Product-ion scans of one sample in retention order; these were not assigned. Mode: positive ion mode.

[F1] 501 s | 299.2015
97.9939 (22), 107.0527 (11), 119.0806 (15), 125.1304 (9), 149.1081 (11), 154.9912 (16), 159.1157 (13), 173.1267 (10), 189.1623 (21), 231.1571 (22), 240.1626 (73), 249.1617 (23), 287.1511 (15), 287.7033 (22), 288.1952 (17), 296.1146 (10), 296.6935 (15), 299.2007 (100)

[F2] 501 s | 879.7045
155.0122 (6), 183.0411 (8), 339.2672 (13), 385.3095 (85), 386.3110 (25), 403.3210 (31), 404.3228 (8), 417.2400 (7), 421.2748 (11), 421.3303 (24), 422.3330 (9), 441.3709 (15), 455.2510 (7), 455.3347 (100), 456.2542 (7), 456.3384 (40), 457.3520 (10), 879.7175 (7)

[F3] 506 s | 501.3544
147.1213 (1), 170.1057 (1), 215.1480 (2), 244.1816 (2), 251.0514 (1), 259.1499 (1), 309.1144 (1), 364.1162 (2), 383.1909 (1), 441.3806 (2), 462.2729 (1), 471.8474 (1), 498.0786 (1), 498.3773 (4), 499.2782 (1), 499.3255 (11), 499.3831 (2), 501.3537 (100)

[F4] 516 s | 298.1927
95.0827 (19), 107.0868 (20), 135.1212 (14), 159.1135 (25), 239.1573 (44), 248.1608 (100), 253.2624 (16), 256.1514 (18), 259.1500 (18), 260.1759 (16), 264.3067 (18), 267.1761 (15), 281.2449 (15), 283.2589 (19), 286.6937 (26), 287.8612 (17), 295.6889 (43), 298.1929 (86)

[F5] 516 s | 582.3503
107.0951 (5), 123.0549 (17), 124.0376 (26), 201.0513 (6), 346.2492 (4), 531.3387 (7), 541.2922 (4), 541.3135 (4), 558.9911 (4), 559.2546 (4), 559.3302 (100), 560.3326 (35), 577.1708 (5), 577.3459 (46), 578.3396 (17), 579.3469 (8), 579.4363 (5), 580.3462 (9)

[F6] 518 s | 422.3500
111.1154 (34), 121.1013 (31), 135.1121 (35), 139.1149 (27), 149.1285 (23), 159.1160 (55), 161.1313 (49), 169.0239 (57), 173.1370 (24), 175.1481 (41), 187.1251 (27), 187.1461 (44), 189.1632 (24), 201.1647 (34), 203.1793 (24), 215.1776 (26), 247.1766 (24), 422.3474 (100)

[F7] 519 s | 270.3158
96.0887 (4), 99.1010 (6), 133.1013 (12), 135.1151 (5), 139.1449 (5), 156.9633 (4), 161.1302 (4), 175.0842 (5), 186.9662 (6), 202.1716 (7), 203.1809 (6), 224.1392 (6), 237.2142 (11), 252.2196 (5), 258.1547 (6), 264.0171 (4), 268.2752 (7), 270.3184 (100)

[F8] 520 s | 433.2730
81.0759 (9), 83.0868 (9), 112.9908 (14), 137.0585 (17), 169.0261 (100), 187.0390 (39), 187.1491 (8), 230.2274 (10), 247.2419 (18), 311.1962 (9), 321.2722 (16), 393.1191 (16), 400.2939 (12), 419.1968 (8), 419.3555 (21), 430.3745 (11), 431.2762 (37), 431.3736 (8)

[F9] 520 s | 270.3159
111.1174 (6), 121.0999 (5), 129.1129 (5), 131.0007 (6), 167.0142 (5), 167.1384 (5), 186.9587 (8), 204.9522 (5), 206.1480 (6), 206.9620 (6), 211.2028 (5), 212.2384 (5), 227.2442 (5), 231.1959 (8), 235.2013 (5), 242.1540 (5), 268.2673 (5), 270.3199 (100)

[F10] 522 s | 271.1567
91.0375 (10), 95.0881 (7), 96.0161 (7), 97.0278 (7), 131.0063 (13), 134.0224 (7), 156.0365 (18), 177.0105 (9), 183.0026 (6), 212.2396 (8), 216.1242 (6), 219.1615 (6), 227.1510 (9), 231.0883 (11), 234.1452 (7), 243.9206 (6), 260.1437 (8), 271.1549 (100)

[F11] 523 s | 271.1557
82.0624 (6), 87.0314 (6), 91.0390 (12), 108.0933 (7), 112.9902 (21), 123.1185 (8), 128.0262 (9), 131.0012 (13), 159.0204 (9), 162.1104 (7), 185.2182 (6), 199.0365 (6), 199.1367 (17), 240.1469 (8), 248.0413 (7), 256.9414 (7), 269.1723 (17), 271.1534 (100)

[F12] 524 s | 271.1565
81.0697 (16), 83.0853 (10), 85.0302 (25), 129.0882 (10), 137.1300 (10), 149.0187 (9), 151.0109 (9), 154.1299 (8), 161.0415 (10), 174.1240 (11), 199.1362 (12), 211.0870 (13), 217.1910 (10), 219.2089 (10), 219.9883 (11), 249.1551 (11), 251.1757 (13), 271.1534 (100)

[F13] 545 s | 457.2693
81.0688 (2), 93.0689 (2), 111.0214 (2), 121.0978 (2), 134.9840 (3), 135.1145 (2), 159.1176 (2), 191.0085 (3), 203.1785 (2), 211.1975 (2), 251.1832 (2), 363.2809 (3), 375.0938 (2), 425.2443 (2), 439.3008 (2), 455.2609 (3), 455.3546 (2), 457.2695 (100)

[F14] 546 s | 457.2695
95.0847 (1), 114.0774 (1), 128.1057 (1), 134.9839 (4), 169.0258 (2), 191.0105 (5), 243.0036 (1), 363.2777 (4), 369.2495 (1), 394.3406 (1), 396.3603 (1), 402.8926 (2), 411.3750 (3), 425.2463 (2), 439.3323 (2), 445.7411 (1), 455.3619 (2), 457.2690 (100)

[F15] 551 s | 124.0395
106.0272 (3), 124.0399 (100)

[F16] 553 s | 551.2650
131.0699 (12), 219.1718 (3), 270.2768 (7), 421.2020 (2), 423.2498 (5), 424.2592 (3), 435.2192 (4), 436.2201 (3), 449.2072 (3), 451.2412 (2), 463.2161 (3), 495.2746 (6), 523.2700 (10), 524.2725 (8), 548.3397 (2), 548.4703 (11), 549.4702 (4), 551.2653 (100)

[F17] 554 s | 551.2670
131.0705 (12), 219.1699 (3), 270.2791 (8), 393.2019 (3), 407.2208 (3), 422.2037 (4), 422.2539 (3), 423.2509 (6), 435.2139 (7), 436.2225 (4), 495.2808 (6), 523.2323 (4), 523.2717 (14), 524.2758 (5), 548.4680 (8), 549.2494 (3), 549.4647 (6), 551.2659 (100)

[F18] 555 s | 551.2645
131.0698 (6), 219.1743 (6), 267.0664 (3), 270.2779 (8), 407.2219 (4), 423.2512 (7), 435.2248 (6), 449.2325 (3), 450.2350 (3), 463.2064 (4), 495.2758 (8), 523.2739 (20), 524.2750 (6), 533.3240 (3), 548.4677 (17), 549.2491 (6), 549.4730 (12), 551.2659 (100)

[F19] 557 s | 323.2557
121.1013 (5), 215.1476 (9), 224.0302 (8), 246.9648 (6), 262.2185 (5), 264.1595 (7), 276.0205 (7), 279.1034 (8), 282.3166 (8), 289.1883 (7), 290.2574 (5), 292.2622 (15), 293.2781 (8), 295.1203 (8), 301.1797 (5), 304.1252 (6), 319.1776 (5), 323.2547 (100)

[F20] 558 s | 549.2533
131.0734 (4), 219.1744 (6), 270.2775 (7), 271.2873 (2), 311.1859 (2), 329.2000 (2), 433.2010 (2), 433.2416 (4), 448.2162 (2), 462.2471 (2), 463.2294 (2), 475.2125 (2), 490.2274 (3), 491.2378 (2), 521.2521 (3), 533.3245 (2), 547.3932 (2), 549.2513 (100)

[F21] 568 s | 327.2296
83.0907 (10), 121.1050 (8), 135.1213 (9), 152.9981 (8), 175.0685 (9), 175.1503 (11), 223.1472 (10), 270.2748 (9), 279.0784 (10), 283.1843 (11), 286.3086 (13), 286.9861 (10), 296.1857 (9), 311.2520 (9), 317.1943 (13), 324.2507 (8), 325.2692 (52), 327.2329 (100)

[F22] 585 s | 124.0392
123.0539 (11), 124.0086 (4), 124.0394 (100), 124.0872 (46)

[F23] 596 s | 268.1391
185.1055 (12), 195.0928 (21), 196.0978 (22), 201.0908 (26), 203.1093 (12), 209.1081 (11), 210.1085 (12), 219.1436 (23), 221.1452 (18), 224.1005 (19), 224.1388 (13), 238.0445 (16), 238.0970 (13), 238.1259 (25), 259.0485 (17), 259.1275 (13), 261.9552 (19), 268.1394 (100)

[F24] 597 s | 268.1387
109.0923 (12), 138.1000 (10), 184.8861 (12), 202.1004 (24), 212.1375 (14), 216.0991 (13), 217.1086 (13), 223.7783 (16), 225.1398 (24), 230.1171 (11), 233.1342 (30), 234.1287 (11), 238.1315 (81), 239.1309 (16), 245.1310 (25), 249.2496 (21), 259.1337 (12), 268.1365 (100)

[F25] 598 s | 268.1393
189.0893 (9), 202.0782 (8), 202.0960 (10), 208.1052 (9), 212.1440 (10), 216.0988 (11), 216.9614 (12), 222.1237 (11), 223.1039 (16), 226.1037 (9), 233.1332 (9), 238.1262 (100), 239.1281 (12), 245.1315 (11), 247.1342 (8), 252.1511 (8), 259.1290 (18), 268.1376 (59)

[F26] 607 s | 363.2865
131.0024 (5), 136.1249 (3), 149.0558 (5), 160.1218 (4), 205.0218 (3), 207.9769 (3), 211.0801 (4), 227.1387 (3), 239.0567 (4), 266.2399 (3), 289.1431 (4), 299.1111 (4), 315.1572 (4), 337.2494 (5), 361.1573 (8), 361.2694 (8), 361.3518 (5), 363.2838 (100)

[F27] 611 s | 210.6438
95.0508 (7), 109.1062 (9), 112.9893 (7), 114.9872 (9), 119.0167 (5), 131.0060 (6), 134.9853 (9), 145.0458 (5), 165.1231 (7), 171.1242 (15), 174.1284 (12), 180.1249 (6), 189.1318 (6), 190.1298 (26), 193.1269 (8), 198.1380 (9), 199.1352 (100), 208.1417 (12)

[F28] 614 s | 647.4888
234.9769 (7), 295.1116 (6), 333.2393 (28), 337.2346 (70), 338.2325 (13), 339.2198 (11), 340.2268 (9), 357.2382 (6), 363.2899 (62), 364.2654 (10), 364.2915 (16), 552.5450 (9), 553.6157 (6), 603.4704 (7), 604.4794 (7), 644.4525 (16), 645.4003 (7), 647.4853 (100)

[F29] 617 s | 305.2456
113.0583 (8), 130.0834 (7), 215.1306 (10), 231.1322 (10), 233.8798 (8), 257.1508 (9), 282.1160 (9), 291.7058 (6), 297.2429 (5), 301.9852 (8), 303.2294 (6), 305.2426 (100)

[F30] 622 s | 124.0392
115.9655 (2), 124.0396 (100)

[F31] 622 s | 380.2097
130.9984 (14), 140.9845 (15), 157.0166 (19), 167.0380 (13), 171.0287 (15), 176.9825 (18), 177.9907 (15), 185.0093 (14), 189.0052 (14), 199.0037 (19), 199.0303 (29), 337.1580 (24), 339.1805 (100), 340.1888 (21), 341.1763 (19), 357.1924 (87), 358.2019 (21), 378.3015 (16)

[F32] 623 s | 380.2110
130.9989 (16), 138.0549 (16), 151.1502 (11), 169.0133 (11), 171.0307 (11), 181.0478 (14), 185.0089 (13), 189.0061 (24), 195.0662 (19), 199.0007 (21), 337.1669 (19), 338.3492 (12), 339.1810 (100), 340.1855 (24), 341.1768 (14), 357.1945 (58), 378.3166 (14), 380.2054 (16)

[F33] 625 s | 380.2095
109.0979 (11), 121.0664 (11), 154.0236 (13), 181.0360 (18), 184.9881 (15), 185.0113 (26), 189.0041 (29), 195.0702 (12), 199.0212 (19), 203.0221 (31), 227.0586 (17), 229.0529 (13), 231.0518 (21), 339.1839 (83), 340.1731 (18), 341.1769 (33), 357.1956 (100), 380.2061 (20)

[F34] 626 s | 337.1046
114.0942 (10), 153.1666 (9), 170.9952 (9), 189.0040 (12), 193.0799 (10), 201.1762 (12), 229.0332 (8), 233.2528 (10), 235.0949 (12), 239.0518 (8), 283.1577 (12), 283.8355 (10), 299.2415 (8), 321.1836 (10), 321.2221 (10), 330.1422 (8), 333.8621 (8), 337.1015 (100)

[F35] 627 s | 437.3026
95.0859 (3), 97.1027 (8), 109.1038 (3), 112.9994 (24), 125.1318 (4), 137.1331 (4), 139.1223 (3), 153.1657 (4), 168.9262 (3), 169.0256 (100), 170.0284 (3), 187.0328 (7), 267.2866 (5), 325.3128 (6), 339.2235 (4), 419.3910 (3), 435.3082 (4), 437.3012 (21)

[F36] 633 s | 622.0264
161.1294 (7), 164.1180 (7), 231.0770 (7), 233.1449 (7), 245.9346 (10), 247.2108 (9), 273.2636 (7), 381.1202 (7), 403.0757 (8), 413.9698 (9), 521.8050 (7), 602.4915 (7), 603.5137 (10), 619.3594 (20), 619.4573 (11), 620.3560 (11), 620.5084 (9), 622.0294 (100)

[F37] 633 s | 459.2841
81.0679 (6), 97.1020 (8), 109.0978 (13), 124.9966 (7), 134.9793 (6), 151.0823 (7), 162.9128 (8), 165.0901 (19), 183.1355 (7), 270.2354 (6), 302.1152 (7), 376.1358 (7), 436.2422 (7), 439.3613 (10), 441.3375 (6), 441.3676 (9), 457.2849 (22), 459.2802 (100)

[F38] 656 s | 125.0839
84.0447 (56), 96.0472 (57), 100.0251 (65), 107.0592 (56), 112.9495 (30), 115.9668 (100), 116.9725 (37), 125.0869 (50)

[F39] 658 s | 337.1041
93.0740 (10), 109.1016 (25), 123.1145 (14), 153.0999 (18), 158.9951 (12), 167.0043 (13), 193.2009 (14), 203.1778 (9), 203.8505 (12), 212.0975 (11), 220.1765 (17), 236.8996 (12), 294.2241 (13), 296.2602 (10), 311.9731 (10), 335.2934 (13), 335.3209 (18), 337.1031 (100)

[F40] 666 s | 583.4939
95.0829 (23), 123.1204 (24), 135.1183 (12), 147.1184 (12), 157.1180 (13), 197.1549 (13), 217.1936 (28), 226.8237 (11), 235.2124 (11), 253.2158 (17), 264.2447 (10), 276.7275 (11), 282.2528 (12), 285.2053 (20), 285.2436 (100), 286.2507 (15), 287.2569 (13), 543.0795 (11)

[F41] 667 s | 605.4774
101.0620 (3), 105.0470 (3), 123.1167 (3), 180.1358 (3), 232.1207 (4), 235.9469 (4), 298.1266 (5), 300.9628 (3), 307.2256 (5), 314.1073 (3), 316.1709 (4), 321.2338 (3), 324.1069 (3), 583.1943 (5), 602.4445 (4), 603.3587 (13), 603.4035 (8), 605.4758 (100)

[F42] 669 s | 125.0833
101.9493 (18), 102.9547 (18), 115.9639 (37), 116.9725 (11), 125.0836 (100)

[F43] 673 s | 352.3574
88.0758 (6), 120.0509 (5), 121.1010 (5), 156.1381 (5), 184.0769 (4), 184.1693 (5), 208.9770 (4), 226.9440 (5), 227.2193 (7), 254.2554 (5), 273.1864 (5), 304.2662 (7), 309.9302 (5), 316.7599 (6), 331.2964 (5), 350.3016 (9), 350.7969 (6), 352.3589 (100)

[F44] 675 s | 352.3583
82.9453 (8), 88.1067 (10), 95.0872 (10), 117.0724 (7), 171.1504 (8), 200.0713 (8), 216.1374 (9), 232.9409 (7), 286.9169 (10), 297.1808 (10), 313.3343 (8), 314.1135 (15), 331.3013 (25), 332.3193 (10), 350.2560 (15), 352.3605 (100)

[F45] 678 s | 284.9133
133.0640 (30), 186.1278 (43), 212.8822 (36), 217.8984 (42), 221.9897 (41), 228.8917 (34), 231.7549 (28), 233.8910 (30), 242.1739 (32), 242.2830 (28), 243.8919 (38), 251.9056 (38), 261.8872 (32), 279.9039 (100), 280.8762 (30), 280.9073 (31), 283.1540 (57), 283.3184 (30)

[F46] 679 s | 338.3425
81.0719 (3), 83.0864 (3), 109.1005 (3), 111.1204 (3), 135.1196 (5), 139.1117 (6), 142.1245 (3), 177.9745 (3), 181.1594 (3), 193.1920 (3), 229.9929 (3), 254.2463 (3), 282.2824 (3), 303.3089 (3), 304.3137 (3), 321.3136 (7), 336.2611 (3), 338.3402 (100)

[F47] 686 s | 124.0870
123.0541 (8), 123.0937 (4), 123.9604 (4), 124.0395 (100), 124.0850 (62)

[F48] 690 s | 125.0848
74.9406 (29), 84.0560 (30), 115.9626 (19), 117.9578 (16), 125.0854 (100)

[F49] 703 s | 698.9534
87.0438 (34), 184.0752 (14), 203.1268 (12), 258.1646 (13), 260.2405 (8), 285.2439 (8), 498.4717 (9), 554.5424 (17), 648.4312 (9), 675.4592 (12), 675.9498 (15), 677.2527 (10), 695.5209 (13), 695.9680 (36), 696.0122 (17), 696.4822 (39), 696.9843 (21), 698.9596 (100)

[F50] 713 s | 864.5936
140.0643 (11), 155.0124 (10), 264.2711 (13), 279.1625 (10), 282.2816 (10), 285.2496 (9), 286.0680 (60), 292.2999 (64), 293.3028 (10), 310.3125 (12), 313.2800 (12), 355.2174 (11), 390.2717 (11), 516.3127 (9), 534.3228 (100), 535.3273 (25), 862.5800 (10), 864.5939 (95)

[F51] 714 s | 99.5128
88.0073 (100), 97.0103 (40)

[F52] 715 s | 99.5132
88.0084 (44), 97.0093 (100), 98.0106 (71)

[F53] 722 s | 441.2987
87.0432 (7), 95.0854 (7), 111.1175 (6), 129.1038 (7), 130.0410 (7), 149.1357 (6), 157.0427 (6), 208.0133 (7), 218.9748 (6), 221.1436 (6), 247.1643 (8), 409.8440 (7), 421.2026 (6), 421.2383 (7), 421.3829 (8), 427.2535 (6), 439.3069 (8), 441.2947 (100)

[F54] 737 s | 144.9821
85.0419 (7), 120.9786 (4), 121.9385 (13), 121.9679 (100), 122.0207 (9), 135.9588 (7), 144.9801 (51)

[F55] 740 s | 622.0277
235.1405 (8), 286.8112 (8), 355.9062 (6), 396.1794 (7), 402.7226 (8), 455.9880 (10), 481.4681 (9), 524.5081 (32), 540.0084 (9), 574.3596 (7), 597.4575 (7), 606.5786 (6), 619.2110 (14), 619.3643 (59), 619.4449 (10), 620.3677 (40), 620.4818 (11), 622.0274 (100)

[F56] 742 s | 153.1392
110.0746 (10), 114.0950 (11), 124.0892 (6), 141.0224 (9), 153.1403 (100)

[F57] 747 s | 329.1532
180.8744 (10), 182.9992 (12), 200.1107 (10), 205.8806 (9), 247.8942 (12), 248.8658 (12), 262.8944 (24), 263.8860 (23), 264.8976 (11), 266.8831 (12), 281.8942 (20), 282.8976 (11), 283.1350 (13), 286.9826 (9), 292.9299 (10), 304.8947 (10), 327.3521 (26), 329.1519 (100)

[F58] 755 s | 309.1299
134.0178 (9), 139.9755 (8), 153.9028 (5), 172.9875 (13), 177.1375 (10), 180.1831 (9), 219.8666 (12), 242.8687 (15), 254.0687 (9), 268.2981 (6), 275.0806 (5), 296.8446 (11), 309.1317 (100)

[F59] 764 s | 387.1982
90.9775 (5), 170.0119 (7), 206.9901 (5), 223.0948 (7), 239.0374 (6), 255.0232 (6), 259.1285 (6), 295.0931 (7), 299.0486 (8), 321.6828 (6), 322.3178 (10), 339.3138 (6), 341.1884 (9), 357.2818 (8), 369.2743 (8), 385.1585 (9), 385.2540 (40), 387.1957 (100)

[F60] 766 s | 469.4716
97.0971 (8), 151.0976 (6), 226.2660 (10), 227.0889 (8), 228.2197 (6), 242.1630 (6), 242.2409 (7), 244.2643 (100), 245.2676 (30), 302.8206 (6), 356.9685 (8), 358.0839 (6), 429.3488 (7), 466.3330 (9), 466.5056 (10), 466.5382 (13), 467.5011 (10), 469.4694 (88)

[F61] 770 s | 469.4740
167.1272 (4), 185.8696 (6), 202.0392 (4), 207.0641 (5), 244.2634 (100), 262.2184 (8), 270.2349 (6), 270.2752 (5), 284.8174 (6), 292.1017 (4), 299.2350 (6), 313.9017 (5), 328.7173 (5), 367.0468 (7), 416.2983 (5), 448.3048 (6), 466.5042 (15), 469.4734 (66)

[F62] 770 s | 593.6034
124.0050 (6), 137.1087 (4), 186.1211 (6), 244.1678 (8), 262.2084 (3), 282.2814 (4), 302.2028 (4), 309.3279 (23), 310.3100 (100), 311.3093 (14), 327.3413 (20), 338.3426 (3), 348.2550 (11), 366.2661 (7), 500.7826 (4), 572.4727 (4), 590.4769 (8), 593.6043 (53)

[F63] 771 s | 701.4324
137.1059 (2), 165.0695 (2), 282.2810 (4), 285.2468 (2), 410.7338 (2), 614.4134 (2), 643.0595 (3), 663.4340 (2), 665.4354 (3), 676.4336 (2), 697.8288 (2), 698.2214 (2), 698.3061 (2), 698.4547 (24), 698.9539 (21), 699.3301 (3), 699.4616 (8), 701.4337 (100)

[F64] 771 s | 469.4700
130.0642 (5), 136.1215 (4), 174.9060 (5), 186.1598 (4), 244.2238 (8), 244.2631 (100), 245.2665 (21), 255.0434 (4), 304.9688 (4), 305.8548 (4), 421.2879 (4), 437.7784 (4), 466.4919 (13), 466.5193 (12), 466.7831 (4), 467.3788 (4), 467.5015 (8), 469.4721 (75)

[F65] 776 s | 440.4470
85.1076 (15), 87.0395 (10), 189.1254 (10), 226.2504 (28), 244.2629 (93), 245.2698 (22), 250.0661 (12), 254.2945 (9), 329.1051 (9), 345.1772 (9), 384.3288 (11), 421.3402 (9), 422.3460 (10), 427.3168 (12), 438.3135 (11), 438.3389 (10), 438.4773 (14), 440.4510 (100)

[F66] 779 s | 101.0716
100.0759 (12), 101.0708 (100), 101.4285 (3)

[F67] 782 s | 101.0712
98.0076 (10), 101.0719 (100)

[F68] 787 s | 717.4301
151.1133 (8), 193.1556 (7), 195.1519 (2), 243.1362 (4), 291.2210 (2), 299.2605 (5), 308.2918 (5), 385.1680 (4), 433.2323 (2), 441.2162 (10), 442.2235 (2), 497.2211 (7), 497.2802 (93), 498.2837 (25), 499.2827 (6), 515.2751 (3), 715.6193 (4), 717.4263 (100)

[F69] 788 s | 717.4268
87.0452 (2), 117.0930 (2), 151.1101 (3), 193.1619 (9), 221.1569 (3), 228.1465 (3), 299.2604 (4), 364.1793 (3), 441.2128 (12), 442.2276 (5), 497.2803 (100), 498.2365 (5), 498.2848 (36), 499.2784 (6), 515.2788 (4), 538.3010 (2), 571.2611 (2), 717.4278 (94)

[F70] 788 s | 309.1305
82.9461 (8), 121.1037 (12), 126.0500 (11), 140.8998 (9), 154.0501 (7), 195.0516 (11), 210.9124 (8), 226.0900 (10), 244.1551 (12), 246.9815 (11), 261.9727 (9), 263.0958 (15), 263.1351 (7), 269.3059 (8), 279.0971 (8), 307.1855 (5), 307.2209 (8), 309.1269 (100)

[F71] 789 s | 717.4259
117.0905 (2), 121.0647 (1), 151.1100 (3), 193.1591 (4), 228.1471 (2), 233.1761 (1), 243.1368 (2), 364.1685 (3), 385.1535 (2), 441.2155 (5), 476.3023 (1), 497.2783 (56), 497.3308 (2), 498.2288 (3), 498.2827 (13), 713.9902 (2), 715.5195 (2), 717.4237 (100)

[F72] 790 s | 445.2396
117.0440 (8), 140.9554 (5), 204.1770 (8), 211.0839 (9), 226.9498 (6), 233.0854 (7), 236.9916 (7), 258.2023 (8), 275.0089 (8), 341.1841 (6), 343.7770 (9), 354.2388 (9), 357.1913 (8), 371.8795 (6), 427.3488 (6), 428.3555 (6), 443.3363 (36), 445.2397 (100)

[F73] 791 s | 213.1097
109.0944 (10), 130.0874 (31), 131.0862 (8), 146.9729 (12), 213.1094 (100)

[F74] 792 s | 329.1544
80.9475 (9), 180.9193 (8), 222.9713 (9), 232.8840 (7), 234.8980 (9), 262.9005 (8), 263.9078 (8), 264.8926 (19), 281.9023 (47), 282.2825 (8), 283.1517 (8), 285.2578 (9), 286.8730 (9), 291.2175 (9), 293.2143 (7), 305.1236 (7), 327.0747 (14), 329.1578 (100)

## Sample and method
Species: Mus musculus
MS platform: maXis
Material: cecum
Treatment: Streptococcus with PIC
Title: CalTech murine model autism study
Repository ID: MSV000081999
